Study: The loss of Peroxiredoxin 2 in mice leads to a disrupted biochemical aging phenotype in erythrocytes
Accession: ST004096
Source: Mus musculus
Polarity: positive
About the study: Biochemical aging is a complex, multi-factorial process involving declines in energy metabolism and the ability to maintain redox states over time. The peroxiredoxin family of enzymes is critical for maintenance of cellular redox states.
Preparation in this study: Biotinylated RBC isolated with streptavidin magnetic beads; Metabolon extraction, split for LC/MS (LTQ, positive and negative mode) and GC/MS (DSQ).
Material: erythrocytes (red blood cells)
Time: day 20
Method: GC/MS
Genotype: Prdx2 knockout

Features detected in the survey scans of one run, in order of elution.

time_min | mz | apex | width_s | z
6.19 | 98.2 | 6.3e4 | 1 | -
6.19 | 272.1 | 6.0e4 | 1 | -
6.19 | 113.7 | 5.9e4 | 2 | -
6.19 | 69.0 | 2.2e5 | 3 | -
6.19 | 79.0 | 2.1e5 | 1 | -
6.19 | 63.1 | 1.8e5 | 2 | -
6.19 | 161.3 | 1.7e5 | 2 | -
6.19 | 220.1 | 1.6e5 | 1 | -
6.19 | 202.8 | 1.0e5 | 2 | -
6.19 | 287.5 | 9.5e4 | 1 | -
6.19 | 200.9 | 9.4e4 | 2 | -
6.19 | 126.1 | 9.0e4 | 2 | -
6.19 | 53.0 | 7.9e4 | 1 | -
6.19 | 52.1 | 7.7e4 | 1 | -
6.19 | 62.1 | 7.6e4 | 2 | -
6.19 | 159.1 | 7.2e4 | 2 | -
6.19 | 277.6 | 6.8e4 | 1 | -
6.19 | 107.9 | 6.3e4 | 1 | -
6.19 | 66.9 | 6.1e4 | 2 | -
6.19 | 218.4 | 1.0e5 | 2 | -
6.20 | 158.2 | 1.5e5 | 1 | -
6.21 | 146.0 | 8.0e4 | 1 | -
6.21 | 127.8 | 8.4e4 | 3 | -
6.21 | 98.4 | 8.4e4 | 2 | -
6.22 | 206.6 | 1.4e5 | 1 | -
6.22 | 144.1 | 1.1e5 | 2 | -
6.22 | 143.3 | 8.2e4 | 2 | -
6.22 | 159.5 | 6.3e4 | 1 | -
6.22 | 98.1 | 6.0e4 | 2 | -
6.22 | 99.2 | 6.4e4 | 2 | -
6.22 | 128.2 | 2.2e5 | 2 | -
6.23 | 100.2 | 1.9e5 | 1 | -
6.23 | 127.2 | 7.1e4 | 1 | -
6.25 | 132.7 | 8.6e4 | 2 | -
6.26 | 298.2 | 6.1e4 | 2 | -
6.27 | 146.3 | 6.6e4 | 3 | -
6.29 | 76.2 | 9.9e4 | 2 | -
6.31 | 189.2 | 7.1e4 | 1 | -
6.32 | 193.1 | 6.6e4 | 3 | -
6.34 | 131.1 | 7.6e4 | 3 | -
6.36 | 72.5 | 2.2e5 | 3 | -
6.36 | 76.6 | 1.7e5 | 4 | -
6.37 | 66.2 | 7.0e4 | 1 | -
6.39 | 119.8 | 6.1e4 | 2 | -
6.40 | 150.6 | 8.2e4 | 1 | -
6.40 | 315.9 | 1.4e5 | 1 | -
6.40 | 174.1 | 7.6e4 | 1 | -
6.40 | 100.1 | 7.2e4 | 1 | -
6.40 | 81.3 | 6.3e4 | 2 | -
6.41 | 316.3 | 1.5e5 | 1 | -
6.41 | 192.1 | 9.9e4 | 2 | -
6.41 | 151.2 | 9.0e4 | 2 | -
6.41 | 266.3 | 7.8e4 | 1 | -
6.41 | 300.3 | 7.4e4 | 1 | -
6.41 | 96.2 | 7.2e4 | 3 | -
6.41 | 205.2 | 5.8e4 | 3 | -
6.42 | 96.0 | 7.8e4 | 2 | -
6.43 | 141.3 | 1.1e5 | 2 | -
6.43 | 216.3 | 7.5e4 | 1 | -
6.43 | 140.3 | 6.6e4 | 2 | -
6.44 | 191.8 | 1.0e5 | 1 | -
6.45 | 324.4 | 2.3e5 | 1 | -
6.45 | 209.2 | 1.3e5 | 2 | -
6.45 | 339.0 | 1.2e5 | 1 | -
6.45 | 131.0 | 7.9e4 | 1 | -
6.45 | 112.1 | 2.5e5 | 1 | -
6.45 | 327.0 | 2.4e5 | 1 | 1
6.45 | 133.0 | 1.5e5 | 2 | -
6.45 | 146.3 | 1.4e5 | 1 | -
6.45 | 193.0 | 1.2e5 | 1 | -
6.45 | 206.4 | 1.1e5 | 1 | -
6.45 | 188.1 | 9.3e4 | 1 | -
6.45 | 345.1 | 9.1e4 | 1 | -
6.45 | 145.3 | 8.9e4 | 2 | -
6.45 | 224.2 | 8.9e4 | 1 | -
6.45 | 71.2 | 8.9e4 | 1 | -
6.45 | 311.1 | 8.4e4 | 1 | 1
6.45 | 70.0 | 8.2e4 | 2 | -
6.45 | 205.4 | 7.9e4 | 1 | -
6.45 | 265.1 | 7.9e4 | 1 | -
6.45 | 223.3 | 7.8e4 | 0 | -
6.45 | 323.6 | 7.5e4 | 2 | -
6.45 | 249.0 | 7.5e4 | 1 | -
6.45 | 117.1 | 7.1e4 | 1 | -
6.45 | 56.2 | 6.8e4 | 2 | -
6.45 | 295.0 | 6.7e4 | 1 | -
6.45 | 267.2 | 6.5e4 | 1 | -
6.45 | 337.1 | 6.4e4 | 1 | -
6.45 | 338.1 | 6.0e4 | 1 | -
6.45 | 68.3 | 5.8e4 | 1 | -
6.45 | 427.8 | 5.8e4 | 1 | -
6.46 | 59.1 | 1.4e5 | 1 | -
6.46 | 98.1 | 8.3e4 | 1 | -
6.46 | 96.1 | 8.0e4 | 2 | -
6.46 | 251.0 | 7.7e4 | 1 | -
6.46 | 323.1 | 7.7e4 | 1 | -
6.46 | 58.2 | 7.1e4 | 1 | -
6.46 | 251.5 | 6.7e4 | 1 | -
6.46 | 191.1 | 1.2e5 | 2 | -
6.48 | 57.2 | 6.9e4 | 2 | -
